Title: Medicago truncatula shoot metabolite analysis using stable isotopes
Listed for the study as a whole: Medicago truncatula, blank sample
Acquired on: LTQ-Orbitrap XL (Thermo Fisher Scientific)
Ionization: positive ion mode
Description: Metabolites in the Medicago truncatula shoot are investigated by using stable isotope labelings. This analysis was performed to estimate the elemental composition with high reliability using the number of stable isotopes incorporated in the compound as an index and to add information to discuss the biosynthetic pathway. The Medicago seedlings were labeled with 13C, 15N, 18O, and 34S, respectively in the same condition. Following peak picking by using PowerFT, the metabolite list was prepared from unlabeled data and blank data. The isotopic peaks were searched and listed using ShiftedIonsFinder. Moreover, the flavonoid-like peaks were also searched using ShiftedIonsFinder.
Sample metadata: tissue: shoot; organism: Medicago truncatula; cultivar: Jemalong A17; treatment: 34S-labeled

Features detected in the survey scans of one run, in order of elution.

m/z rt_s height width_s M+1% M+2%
751.208 1676 9.7e4 11 - -
526.740 1679 2.2e5 9 60 -
995.482 1679 2.1e5 11 52 -
811.447 1679 2.0e5 11 40 -
108.167 1679 1.8e5 9 - -
491.222 1679 1.4e5 11 62 -
965.471 1679 1.3e5 11 55 -
797.432 1679 1.1e5 11 37 -
506.227 1679 1.0e5 9 50 -
1106.538 1681 2.0e5 9 57 -
517.155 1681 1.5e5 9 - -
1221.589 1681 1.4e5 9 68 -
590.244 1681 1.3e5 9 - -
512.209 1686 6.5e5 9 52 -
1007.445 1686 4.2e5 12 58 -
528.265 1686 2.7e5 12 24 -
109.496 1686 1.7e5 9 - -
533.220 1686 1.3e5 9 - -
1133.537 1686 1.1e5 9 59 -
1263.600 1688 2.6e5 12 73 26
471.259 1688 1.4e5 12 49 -
651.277 1688 9.9e4 12 55 -
957.505 1690 5.3e5 9 51 -
102.034 1690 3.8e5 14 - -
471.222 1690 3.3e5 9 23 -
488.249 1690 3.0e5 9 - -
519.751 1690 2.2e5 12 56 -
981.503 1690 1.9e5 12 54 -
106.614 1690 1.9e5 12 - -
974.532 1690 1.2e5 9 62 -
498.230 1690 1.2e5 9 - -
795.452 1690 1.0e5 9 - -
106.725 1690 9.5e4 14 - -
873.372 1690 9.4e4 9 - -
499.238 1690 9.4e4 12 51 -
708.343 1692 2.8e5 9 30 -
809.431 1692 2.4e5 14 46 -
566.280 1692 1.5e5 11 22 -
713.299 1692 1.2e5 16 - -
673.306 1692 1.0e5 9 - -
1235.605 1692 9.8e4 11 64 24
988.511 1695 3.7e5 11 57 14
505.219 1695 2.3e5 11 63 -
993.466 1695 1.9e5 11 52 -
836.375 1695 1.7e5 9 - -
649.286 1695 1.6e5 14 - -
633.292 1697 2.2e5 11 36 -
337.128 1699 2.4e5 9 - -
372.165 1699 1.6e5 11 - -
355.139 1699 1.1e5 9 - -
927.422 1701 1.9e5 9 48 -
944.448 1701 1.9e5 9 - -
314.138 1701 1.6e5 10 - -
590.244 1701 1.3e5 9 - -
752.406 1701 1.3e5 9 42 -
327.159 1704 6.7e5 8 21 -
557.163 1704 3.5e5 8 33 -
711.359 1704 9.6e4 9 46 -
679.297 1705 2.7e5 9 33 -
580.260 1705 1.4e5 9 26 -
350.120 1705 1.2e5 10 51 -
683.269 1707 4.5e5 8 44 7
629.261 1707 4.4e5 10 32 -
1085.481 1707 2.6e5 8 57 -
677.282 1707 1.9e5 12 38 -
562.218 1707 1.3e5 8 56 -
442.238 1707 1.2e5 10 - -
665.318 1707 1.2e5 8 29 -
597.234 1707 9.6e4 10 38 -
369.139 1709 5.7e5 10 14 -
232.078 1709 4.8e5 10 21 -
973.500 1709 4.7e5 11 55 16
463.149 1709 4.2e5 10 22 -
444.175 1709 4.0e5 6 50 -
195.545 1709 3.4e5 10 18 -
231.050 1709 3.4e5 10 10 -
425.202 1709 3.3e5 10 16 -
247.045 1709 3.3e5 10 - -
866.423 1709 3.2e5 6 41 -
317.123 1709 2.4e5 10 17 -
203.057 1709 2.4e5 10 21 -
177.148 1709 2.4e5 8 - -
333.118 1709 2.3e5 10 19 -
201.039 1709 2.2e5 10 - -
127.039 1709 1.9e5 10 - -
849.396 1709 1.8e5 6 38 -
335.134 1709 1.5e5 10 - -
463.157 1709 1.5e5 10 - -
656.272 1709 1.4e5 6 42 -
514.218 1709 1.4e5 10 24 -
470.260 1709 1.3e5 8 - -
887.343 1709 1.3e5 8 39 -
353.144 1709 1.1e5 10 - -
305.123 1709 1.1e5 10 - -
299.112 1709 1.1e5 10 - -
143.034 1709 1.0e5 10 - -
293.087 1709 1.0e5 8 - -
500.234 1709 9.6e4 10 - -
595.369 1710 1.0e5 12 26 -
175.026 1710 9.8e4 10 - -
693.277 1710 9.7e4 12 40 -
533.129 1712 1.7e5 9 25 -
207.124 1712 1.2e5 17 - -
957.505 1714 4.0e5 10 49 -
1089.584 1714 2.4e5 12 56 23
483.311 1714 1.2e5 8 - -
501.321 1714 1.1e5 10 - -
587.306 1714 1.1e5 10 31 -
663.374 1714 1.1e5 10 41 -
827.442 1716 5.7e5 11 51 12
102.034 1716 4.2e5 37 - -
394.207 1716 1.4e5 10 - -
538.182 1716 1.3e5 10 - -
946.501 1716 1.2e5 13 46 -
649.287 1721 1.3e5 14 36 -
660.286 1721 1.2e5 11 - -
655.274 1723 1.5e5 9 - -
1059.501 1725 2.7e5 11 60 17
469.228 1725 2.5e5 9 - -
486.254 1725 1.3e5 9 - -
1043.506 1725 1.1e5 14 58 -
321.181 1730 9.7e4 9 - -
595.369 1732 4.5e5 12 33 -
1089.547 1732 4.3e5 16 56 19
959.521 1732 2.3e5 17 44 15
958.504 1737 1.7e5 17 - -
578.248 1737 1.6e5 12 66 -
487.342 1737 1.4e5 10 30 -
663.374 1737 1.2e5 10 42 -
838.407 1737 1.2e5 10 46 -
963.456 1737 1.1e5 10 53 -
1089.584 1737 1.0e5 10 60 -
469.331 1737 1.0e5 10 35 -
929.474 1739 4.6e5 10 50 15
946.501 1739 2.9e5 10 50 -
484.214 1739 1.5e5 10 49 -
267.120 1739 1.3e5 24 15 -
517.316 1739 1.3e5 12 36 -
951.456 1739 1.0e5 10 - -
606.348 1742 1.1e5 12 27 -
227.128 1742 1.1e5 26 12 -
611.304 1742 9.6e4 12 - -
957.506 1744 2.5e5 9 - -
649.395 1744 1.4e5 9 33 -
927.495 1744 9.5e4 9 44 -
374.181 1746 6.1e5 12 17 -
357.154 1746 5.8e5 12 21 -
102.034 1746 4.1e5 19 - -
587.306 1746 3.7e5 9 29 -
709.308 1746 3.6e5 12 40 -
379.136 1746 3.3e5 12 18 -
235.133 1746 1.9e5 12 - -
253.143 1746 1.2e5 12 - -
609.288 1746 1.1e5 9 31 -
569.296 1746 1.1e5 12 31 -
519.150 1749 4.2e5 9 25 -
510.223 1749 3.5e5 9 28 -
536.176 1749 2.4e5 9 28 -
306.243 1749 1.9e5 9 - -
442.228 1749 1.0e5 9 - -
541.132 1749 1.0e5 9 - -
749.374 1753 4.1e5 9 43 -
519.241 1753 3.6e5 12 25 -
587.321 1753 3.5e5 9 36 -
969.469 1753 2.6e5 9 48 -
569.311 1753 2.5e5 9 37 -
713.353 1753 2.0e5 9 31 -
731.363 1753 1.7e5 9 40 -
554.213 1753 1.5e5 9 25 -
633.292 1753 1.3e5 12 38 -
986.495 1753 1.2e5 9 40 -
514.286 1753 1.0e5 14 - -
414.677 1753 1.0e5 9 44 -
431.145 1753 9.8e4 9 - -
593.353 1756 3.4e5 12 32 -
167.013 1756 3.0e5 469 - -
184.003 1756 1.3e5 454 - -
1059.500 1756 1.1e5 12 56 -
549.124 1758 1.6e5 9 - -
1075.532 1758 1.5e5 12 56 20
102.034 1763 4.3e5 26 - -
663.302 1763 3.7e5 12 36 7
663.266 1763 2.8e5 12 29 -
648.255 1765 2.8e5 14 39 -
483.244 1765 1.2e5 12 - -
616.309 1767 1.8e5 12 64 -
1231.610 1767 1.6e5 12 66 25
825.426 1770 4.0e5 9 46 -
589.322 1770 3.3e5 12 33 -
542.281 1770 2.4e5 9 - -
842.453 1770 2.2e5 9 47 -
413.129 1770 2.1e5 12 17 -
595.369 1770 1.3e5 14 33 -
547.236 1770 1.3e5 9 - -
323.258 1770 1.2e5 9 - -
522.187 1772 3.8e5 12 32 -
571.311 1772 1.9e5 12 26 -
611.304 1772 1.4e5 12 31 -
979.487 1772 1.2e5 9 49 -
518.743 1772 9.7e4 12 - -
